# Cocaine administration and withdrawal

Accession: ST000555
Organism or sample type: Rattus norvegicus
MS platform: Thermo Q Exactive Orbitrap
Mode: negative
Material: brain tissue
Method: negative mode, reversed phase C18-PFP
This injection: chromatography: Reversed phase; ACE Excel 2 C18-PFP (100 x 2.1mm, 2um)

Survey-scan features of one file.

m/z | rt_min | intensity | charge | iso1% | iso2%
756.8 | 0.79 | 4.2e4 | 1 | 23 | 12
677.1 | 0.80 | 1.9e5 | 1 | 31 | 9
503.1 | 0.81 | 1.8e6 | 1 | 18 | 5
341.0 | 0.81 | 7.6e4 | 1 | 16 | -
389.1 | 0.82 | 1.2e5 | 1 | 18 | 3
196.1 | 0.83 | 6.0e4 | - | - | -
197.0 | 0.84 | 4.9e4 | 1 | 12 | 13
116.0 | 0.84 | 5.5e5 | 1 | 7 | 1
222.1 | 0.84 | 7.1e4 | 1 | 12 | 7
179.0 | 0.85 | 1.5e5 | 1 | 9 | -
304.0 | 0.85 | 9.1e4 | 1 | 17 | 6
665.0 | 0.86 | 7.7e5 | 1 | 28 | 7
817.0 | 0.88 | 7.2e4 | 1 | 35 | 10
151.0 | 0.88 | 4.0e5 | 1 | 7 | 1
415.2 | 0.91 | 1.9e5 | 1 | 16 | 4
665.1 | 0.92 | 7.1e5 | 1 | 26 | 8
196.0 | 0.95 | 4.5e4 | - | - | -
283.1 | 0.95 | 1.0e5 | 1 | 13 | 3
305.0 | 0.97 | 8.0e4 | 1 | 13 | 3
181.0 | 0.99 | 1.2e5 | 1 | 8 | -
827.1 | 1.03 | 1.1e6 | 1 | 30 | 11
349.2 | 1.03 | 5.2e4 | 1 | 18 | -
151.0 | 1.03 | 5.2e5 | 1 | 9 | 5
978.9 | 1.03 | 1.5e5 | 1 | 32 | 14
357.1 | 1.03 | 7.0e4 | - | - | -
755.1 | 1.04 | 8.6e4 | 1 | 31 | 9
397.1 | 1.04 | 4.2e4 | 1 | 21 | 10
148.0 | 1.05 | 1.4e5 | 1 | 7 | 16
183.0 | 1.08 | 6.9e4 | - | - | -
165.0 | 1.08 | 4.0e4 | 1 | 11 | -
122.0 | 1.09 | 4.3e4 | 1 | 11 | -
346.1 | 1.13 | 5.9e4 | 1 | 12 | 3
989.1 | 1.18 | 1.3e6 | 1 | 36 | 14
135.0 | 1.19 | 4.1e4 | 1 | 9 | -
168.0 | 1.20 | 5.0e4 | 1 | 14 | -
223.0 | 1.25 | 6.9e4 | 1 | 14 | 3
242.0 | 1.26 | 1.3e5 | 1 | 12 | 2
236.0 | 1.33 | 1.0e5 | 1 | 12 | 2
130.0 | 1.33 | 5.2e5 | 1 | 7 | 1
737.4 | 1.34 | 1.5e5 | 1 | 22 | -
344.1 | 1.34 | 4.1e4 | 1 | 23 | -
818.4 | 1.35 | 3.8e5 | 1 | 25 | 4
278.1 | 1.36 | 2.8e5 | 1 | 13 | 4
818.5 | 1.36 | 2.8e5 | 1 | 33 | 6
557.0 | 1.36 | 2.1e5 | 1 | 25 | 6
899.4 | 1.37 | 3.7e5 | 1 | 30 | -
318.0 | 1.37 | 8.7e4 | 1 | 14 | 6
980.4 | 1.37 | 3.5e5 | 1 | 42 | -
522.0 | 1.38 | 1.1e5 | 1 | 15 | 6
194.1 | 1.38 | 4.8e4 | 1 | 14 | -
438.0 | 1.38 | 4.4e4 | 1 | 25 | 22
243.0 | 1.39 | 1.0e6 | 1 | 11 | 2
111.0 | 1.39 | 5.3e5 | - | - | -
486.9 | 1.39 | 4.9e5 | 1 | 19 | 6
133.0 | 1.39 | 7.0e5 | 1 | 8 | 2
377.1 | 1.39 | 6.3e4 | 1 | 20 | -
374.0 | 1.39 | 5.7e4 | 1 | 16 | -
587.9 | 1.39 | 4.2e4 | 1 | 17 | -
130.0 | 1.40 | 7.7e5 | 1 | 7 | -
393.0 | 1.40 | 1.1e5 | 1 | 18 | 13
344.1 | 1.40 | 6.5e4 | 1 | 16 | -
179.1 | 1.41 | 5.3e4 | 1 | 13 | 9
310.1 | 1.41 | 5.6e4 | 1 | 15 | 10
218.1 | 1.42 | 1.5e6 | 1 | 12 | 2
437.0 | 1.42 | 4.0e5 | 1 | 17 | 4
713.2 | 1.42 | 7.3e4 | - | - | -
738.2 | 1.42 | 5.1e4 | - | - | -
232.1 | 1.44 | 8.1e4 | 1 | 11 | 6
257.1 | 1.44 | 5.4e4 | 1 | 11 | -
374.2 | 1.44 | 4.2e4 | - | - | -
501.2 | 1.44 | 4.0e4 | 1 | 26 | -
384.1 | 1.45 | 9.0e4 | 1 | 16 | -
247.0 | 1.46 | 8.5e4 | 1 | 11 | 9
443.2 | 1.48 | 2.5e5 | 1 | 25 | 5
314.1 | 1.49 | 5.4e4 | 1 | 19 | -
216.0 | 1.50 | 4.6e4 | 1 | 9 | -
405.1 | 1.52 | 3.6e5 | 1 | 16 | 4
811.0 | 1.52 | 6.9e4 | 1 | 36 | 10
673.1 | 1.53 | 1.5e5 | 1 | 32 | -
267.0 | 1.54 | 2.7e6 | 1 | 11 | 2
534.9 | 1.54 | 4.3e5 | 1 | 20 | 5
802.8 | 1.54 | 2.7e5 | 1 | 35 | 9
275.1 | 1.54 | 1.3e5 | 1 | 12 | 4
135.0 | 1.54 | 5.7e4 | 1 | 6 | -
697.0 | 1.55 | 8.3e4 | 1 | 30 | -
283.1 | 1.56 | 1.4e5 | - | - | -
429.2 | 1.56 | 1.1e5 | 1 | 24 | 5
380.2 | 1.57 | 1.7e5 | 1 | 17 | 4
170.0 | 1.58 | 7.3e4 | 1 | 14 | 3
282.1 | 1.59 | 7.6e5 | - | - | -
412.2 | 1.59 | 1.1e5 | 1 | 18 | 7
203.0 | 1.59 | 8.1e4 | 1 | 11 | 10
565.0 | 1.59 | 7.9e4 | 1 | 33 | -
848.0 | 1.59 | 6.9e4 | 1 | 45 | 14
344.0 | 1.64 | 4.2e4 | 1 | 21 | 6
210.0 | 1.64 | 1.6e5 | 1 | 12 | 1
274.1 | 1.64 | 1.0e5 | 1 | 11 | 3
192.1 | 1.64 | 4.7e4 | 1 | 15 | -
484.9 | 1.64 | 4.4e4 | 1 | 19 | -
176.0 | 1.67 | 4.4e4 | 1 | 14 | -
